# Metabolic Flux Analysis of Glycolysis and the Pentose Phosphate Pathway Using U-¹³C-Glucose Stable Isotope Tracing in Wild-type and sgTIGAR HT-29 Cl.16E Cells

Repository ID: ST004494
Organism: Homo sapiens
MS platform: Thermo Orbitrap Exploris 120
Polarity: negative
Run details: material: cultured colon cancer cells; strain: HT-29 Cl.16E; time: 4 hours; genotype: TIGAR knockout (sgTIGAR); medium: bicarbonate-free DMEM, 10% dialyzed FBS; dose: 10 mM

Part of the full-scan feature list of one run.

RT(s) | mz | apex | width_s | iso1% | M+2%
20 | 773.587 | 2.7e5 | 2 | 50 | -
20 | 189.858 | 2.3e5 | 5 | - | -
20 | 143.865 | 2.0e5 | 2 | - | -
20 | 711.448 | 1.8e5 | 2 | - | -
20 | 623.065 | 1.7e6 | 2 | 30 | 98
20 | 655.422 | 1.4e6 | 2 | 49 | 16
20 | 555.286 | 1.4e6 | 2 | 32 | -
20 | 661.439 | 1.3e6 | 1 | 38 | -
20 | 585.329 | 1.1e6 | 2 | 36 | 15
20 | 425.306 | 1.1e6 | 2 | 29 | -
20 | 243.899 | 9.2e5 | 2 | - | -
20 | 611.063 | 6.8e5 | 2 | 35 | -
20 | 564.344 | 5.7e5 | 2 | 36 | -
20 | 489.260 | 3.9e5 | 2 | 30 | -
20 | 165.041 | 3.7e5 | 1 | - | -
20 | 209.949 | 3.3e5 | 2 | - | -
20 | 555.384 | 3.3e5 | 1 | - | -
20 | 245.895 | 3.1e5 | 2 | - | -
20 | 297.047 | 3.0e5 | 2 | - | -
20 | 351.233 | 2.7e5 | 1 | - | -
20 | 149.010 | 2.6e5 | 1 | - | -
20 | 659.166 | 2.4e5 | 2 | - | -
20 | 723.307 | 2.3e5 | 2 | 43 | -
20 | 144.866 | 1.9e5 | 1 | - | -
20 | 242.176 | 1.6e6 | 2 | 16 | -
20 | 157.123 | 7.4e5 | 2 | - | -
20 | 206.163 | 6.1e5 | 1 | - | -
20 | 534.263 | 3.9e5 | 2 | - | -
20 | 293.175 | 3.7e5 | 2 | - | -
20 | 718.417 | 3.6e5 | 2 | - | -
20 | 187.861 | 3.4e5 | 3 | - | -
20 | 461.364 | 3.1e5 | 1 | - | -
20 | 325.217 | 3.1e5 | 1 | - | -
20 | 449.135 | 2.8e5 | 2 | - | -
20 | 299.027 | 2.6e5 | 2 | - | -
20 | 224.032 | 2.1e5 | 2 | - | -
20 | 402.135 | 2.1e5 | 2 | - | -
20 | 637.289 | 1.9e5 | 1 | - | -
20 | 357.150 | 1.8e5 | 1 | - | -
21 | 404.150 | 1.1e6 | 2 | - | -
21 | 410.222 | 8.8e5 | 1 | - | -
21 | 626.039 | 7.9e5 | 2 | 20 | 102
21 | 567.286 | 7.4e5 | 2 | 36 | -
21 | 375.185 | 5.7e5 | 2 | - | -
21 | 862.445 | 5.0e5 | 1 | - | -
21 | 627.059 | 4.5e5 | 2 | - | -
21 | 395.262 | 3.5e5 | 2 | - | -
21 | 359.153 | 3.1e5 | 2 | - | -
21 | 710.376 | 2.7e5 | 2 | - | -
21 | 158.939 | 2.3e5 | 2 | - | -
21 | 412.343 | 2.1e5 | 1 | - | -
21 | 570.260 | 1.3e6 | 2 | 34 | -
21 | 507.288 | 1.2e6 | 2 | 28 | -
21 | 558.260 | 1.2e6 | 2 | - | -
21 | 550.282 | 8.3e5 | 2 | 44 | -
21 | 433.215 | 6.4e5 | 2 | - | -
21 | 437.241 | 6.0e5 | 2 | - | -
21 | 219.175 | 5.3e5 | 2 | - | -
21 | 874.445 | 5.0e5 | 2 | - | -
21 | 529.317 | 3.4e5 | 2 | - | -
21 | 277.166 | 3.3e5 | 2 | - | -
21 | 302.165 | 3.3e5 | 1 | - | -
21 | 457.226 | 3.1e5 | 1 | - | -
21 | 656.947 | 2.0e5 | 2 | - | -
21 | 462.205 | 2.0e5 | 1 | - | -
21 | 233.155 | 1.5e6 | 2 | - | -
21 | 321.207 | 1.3e6 | 2 | - | -
21 | 865.502 | 9.5e5 | 4 | 76 | 28
21 | 547.308 | 7.4e5 | 1 | - | -
21 | 429.195 | 6.6e5 | 2 | - | -
21 | 475.262 | 4.9e5 | 2 | - | -
21 | 86.000 | 4.2e5 | 22 | - | -
21 | 367.231 | 3.9e5 | 2 | - | -
21 | 459.231 | 3.5e5 | 2 | - | -
21 | 126.905 | 3.5e5 | 2 | - | -
21 | 381.247 | 3.3e5 | 2 | - | -
21 | 678.385 | 3.2e5 | 2 | - | -
21 | 359.165 | 3.0e5 | 1 | - | -
21 | 361.187 | 2.5e5 | 1 | - | -
21 | 412.219 | 2.4e5 | 1 | - | -
21 | 373.045 | 2.4e5 | 2 | - | -
21 | 269.139 | 2.2e5 | 2 | - | -
21 | 559.291 | 2.2e5 | 1 | - | -
21 | 85.030 | 2.2e5 | 2 | - | -
21 | 428.338 | 2.0e5 | 1 | - | -
21 | 291.091 | 1.9e5 | 2 | - | -
22 | 911.346 | 1.7e6 | 2 | 72 | 63
22 | 221.155 | 1.2e6 | 3 | - | -
22 | 116.929 | 1.0e6 | 3 | - | -
22 | 413.197 | 8.0e5 | 2 | - | -
22 | 412.192 | 4.5e5 | 2 | - | -
22 | 375.242 | 4.3e5 | 2 | - | -
22 | 201.025 | 4.2e5 | 7 | - | -
22 | 527.088 | 3.3e5 | 2 | - | -
22 | 418.973 | 3.1e5 | 2 | - | -
22 | 80.917 | 2.5e5 | 2 | - | -
22 | 791.487 | 1.6e6 | 3 | 57 | -
22 | 492.046 | 1.3e6 | 2 | - | -
22 | 337.311 | 9.9e5 | 2 | - | -
22 | 891.368 | 9.0e5 | 1 | - | -
22 | 893.366 | 6.7e5 | 1 | - | -
22 | 641.572 | 6.1e5 | 2 | - | -
22 | 427.053 | 5.3e5 | 2 | - | -
22 | 800.308 | 5.1e5 | 2 | - | -
22 | 297.280 | 4.4e5 | 4 | - | -
22 | 367.358 | 4.2e5 | 2 | - | -
22 | 368.242 | 4.2e5 | 1 | - | -
22 | 802.305 | 3.9e5 | 1 | - | -
22 | 353.216 | 3.6e5 | 1 | - | -
22 | 405.154 | 2.5e5 | 2 | - | -
22 | 658.517 | 1.5e6 | 2 | 43 | -
22 | 613.541 | 1.4e6 | 2 | 47 | -
22 | 309.280 | 1.3e6 | 3 | 28 | -
22 | 697.468 | 1.3e6 | 2 | - | -
22 | 765.263 | 9.2e5 | 2 | 53 | 53
22 | 753.245 | 8.8e5 | 2 | - | -
22 | 425.057 | 8.2e5 | 2 | - | -
22 | 472.056 | 6.1e5 | 2 | - | -
22 | 447.270 | 5.8e5 | 1 | - | -
22 | 167.144 | 5.0e5 | 2 | - | -
22 | 78.814 | 4.8e5 | 1 | - | -
22 | 656.501 | 4.3e5 | 2 | - | -
22 | 381.241 | 3.9e5 | 1 | - | -
22 | 425.258 | 3.7e5 | 1 | - | -
22 | 794.506 | 3.5e5 | 4 | - | -
22 | 121.270 | 3.4e5 | 1 | - | -
22 | 154.064 | 3.3e5 | 2 | - | -
22 | 194.082 | 2.3e5 | 1 | - | -
22 | 201.071 | 1.2e6 | 4 | - | -
22 | 239.060 | 1.2e6 | 5 | - | -
22 | 751.248 | 1.1e6 | 2 | - | -
22 | 713.322 | 1.0e6 | 2 | 37 | -
22 | 585.510 | 9.5e5 | 2 | 48 | -
22 | 717.471 | 7.8e5 | 3 | - | -
22 | 729.296 | 7.2e5 | 1 | - | -
22 | 381.232 | 6.4e5 | 2 | - | -
22 | 753.296 | 6.1e5 | 2 | - | -
22 | 893.609 | 4.7e5 | 3 | - | -
22 | 695.312 | 4.6e5 | 1 | - | -
22 | 318.980 | 4.3e5 | 2 | - | -
22 | 711.306 | 3.7e5 | 2 | - | -
22 | 368.976 | 3.2e5 | 2 | - | -
22 | 477.028 | 2.9e5 | 2 | - | -
22 | 741.471 | 2.7e5 | 3 | - | -
23 | 630.485 | 1.6e6 | 2 | 47 | -
23 | 561.486 | 1.0e6 | 2 | - | -
23 | 302.221 | 9.8e5 | 3 | - | -
23 | 670.441 | 9.5e5 | 2 | - | -
23 | 309.174 | 8.8e5 | 2 | - | -
23 | 224.028 | 6.7e5 | 4 | - | -
23 | 341.270 | 6.4e5 | 4 | - | -
23 | 395.244 | 6.2e5 | 2 | - | -
23 | 353.210 | 5.9e5 | 3 | - | -
23 | 852.611 | 5.8e5 | 4 | - | -
23 | 285.053 | 5.5e5 | 2 | - | -
23 | 75.922 | 5.5e5 | 2 | - | -
23 | 223.134 | 5.0e5 | 4 | - | -
23 | 134.895 | 4.8e5 | 2 | - | -
23 | 397.226 | 4.4e5 | 3 | - | -
23 | 225.025 | 4.3e5 | 5 | - | -
23 | 85.004 | 4.3e5 | 16 | - | -
23 | 493.049 | 3.8e5 | 2 | - | -
23 | 187.098 | 2.3e5 | 4 | - | -
23 | 157.024 | 1.9e6 | 1 | - | -
23 | 289.087 | 1.7e6 | 2 | - | -
23 | 685.289 | 1.6e6 | 2 | 37 | -
23 | 347.204 | 1.5e6 | 2 | 22 | -
23 | 864.576 | 1.4e6 | 5 | - | -
23 | 866.592 | 1.2e6 | 3 | 60 | -
23 | 669.437 | 1.1e6 | 2 | - | -
23 | 269.280 | 8.5e5 | 3 | - | -
23 | 737.233 | 7.7e5 | 2 | - | -
23 | 850.597 | 7.0e5 | 3 | - | -
23 | 719.487 | 6.8e5 | 2 | - | -
23 | 75.700 | 6.6e5 | 2 | - | -
23 | 890.591 | 6.4e5 | 3 | 74 | -
23 | 353.200 | 6.0e5 | 2 | - | -
23 | 533.455 | 5.9e5 | 2 | - | -
23 | 839.563 | 5.4e5 | 3 | - | -
23 | 705.296 | 5.3e5 | 2 | - | -
23 | 824.581 | 5.3e5 | 2 | - | -
23 | 691.211 | 5.1e5 | 2 | - | -
23 | 822.565 | 4.7e5 | 2 | - | -
23 | 307.264 | 4.2e5 | 2 | - | -
23 | 282.247 | 3.4e5 | 2 | - | -
23 | 116.025 | 3.0e5 | 3 | - | -
23 | 70.816 | 2.7e5 | 2 | - | -
23 | 842.592 | 1.8e6 | 5 | 69 | -
23 | 840.576 | 1.2e6 | 5 | 61 | -
23 | 799.561 | 1.1e6 | 5 | 47 | -
23 | 802.560 | 9.9e5 | 6 | 56 | -
23 | 793.501 | 8.6e5 | 3 | - | -
23 | 112.986 | 7.7e5 | 2 | - | -
23 | 277.181 | 7.2e5 | 2 | - | -
23 | 90.010 | 6.5e5 | 2 | - | -
23 | 166.051 | 6.1e5 | 1 | - | -
23 | 73.030 | 4.6e5 | 76 | - | -
23 | 836.545 | 4.2e5 | 4 | - | -
23 | 340.210 | 4.0e5 | 4 | - | -
23 | 295.264 | 3.7e5 | 2 | - | -
